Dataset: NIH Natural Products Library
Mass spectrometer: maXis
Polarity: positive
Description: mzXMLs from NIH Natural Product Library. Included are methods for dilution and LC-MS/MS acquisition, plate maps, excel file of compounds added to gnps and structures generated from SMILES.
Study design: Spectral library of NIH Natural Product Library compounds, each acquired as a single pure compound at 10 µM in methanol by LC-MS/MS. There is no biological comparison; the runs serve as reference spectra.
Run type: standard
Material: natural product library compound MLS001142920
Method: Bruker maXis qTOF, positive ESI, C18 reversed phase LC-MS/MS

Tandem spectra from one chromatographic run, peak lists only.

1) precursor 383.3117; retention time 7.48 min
- high, over 25%: 185.210, 236.274, 283.260, 296.290, 324.313, 367.285, 383.316
- mid, 5 to 25%: 370.159

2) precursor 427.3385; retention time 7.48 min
- high, over 25%: 311.303, 427.340
- mid, 5 to 25%: 184.887, 234.933, 239.125, 263.786, 286.913, 302.309, 340.063, 361.219, 385.178, 387.274, 409.233, 424.496

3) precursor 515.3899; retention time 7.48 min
- high, over 25%: 122.096, 137.131, 140.907, 171.106, 244.834, 250.185, 303.154, 424.959, 429.361, 430.318, 451.277, 486.244, 513.412, 515.390

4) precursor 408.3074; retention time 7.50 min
- high, over 25%: 136.072, 150.092, 152.065, 164.103, 165.106, 178.124, 184.890, 192.129, 206.150, 214.069, 221.182, 250.180, 266.180, 406.143

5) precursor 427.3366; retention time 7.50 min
- high, over 25%: 427.340
- mid, 5 to 25%: 129.987, 147.090, 148.030, 158.962, 226.951, 251.055, 256.152, 307.277, 311.293, 326.914, 341.187, 345.358, 380.260

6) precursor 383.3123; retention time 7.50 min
- high, over 25%: 97.019, 172.110, 184.887, 203.905, 324.324, 383.311
- mid, 5 to 25%: 164.873, 200.145

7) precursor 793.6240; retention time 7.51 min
- high, over 25%: 139.152, 184.885, 197.974, 206.187, 221.176, 250.180, 250.201, 252.874, 265.956, 301.911, 371.176, 437.185, 734.878, 791.592

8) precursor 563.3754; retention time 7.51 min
- high, over 25%: 158.965, 182.895, 184.889, 213.016, 220.214, 226.946, 282.283, 283.267, 366.210, 548.277, 560.438, 561.352, 561.394, 563.373

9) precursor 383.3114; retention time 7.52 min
- high, over 25%: 130.994, 139.128, 383.313
- mid, 5 to 25%: 109.101, 116.058, 142.071, 143.005, 156.989, 179.013, 182.887, 256.056, 257.839, 291.084, 337.184

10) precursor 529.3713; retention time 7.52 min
- high, over 25%: 529.371
- mid, 5 to 25%: 123.115, 139.140, 171.134, 184.894, 199.121, 242.175, 255.206, 404.419, 464.376, 472.340, 483.185, 483.365, 526.806

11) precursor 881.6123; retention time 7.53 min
- high, over 25%: 250.806, 252.884, 341.172, 364.175, 451.289, 460.827, 472.124, 809.569, 881.616
- mid, 5 to 25%: 202.987, 285.811, 320.870, 495.274, 577.451

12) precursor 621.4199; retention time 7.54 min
- high, over 25%: 134.999, 184.890, 194.109, 210.058, 239.085, 243.947, 265.966, 310.011, 349.222, 356.855, 365.319, 369.298, 619.454, 621.418
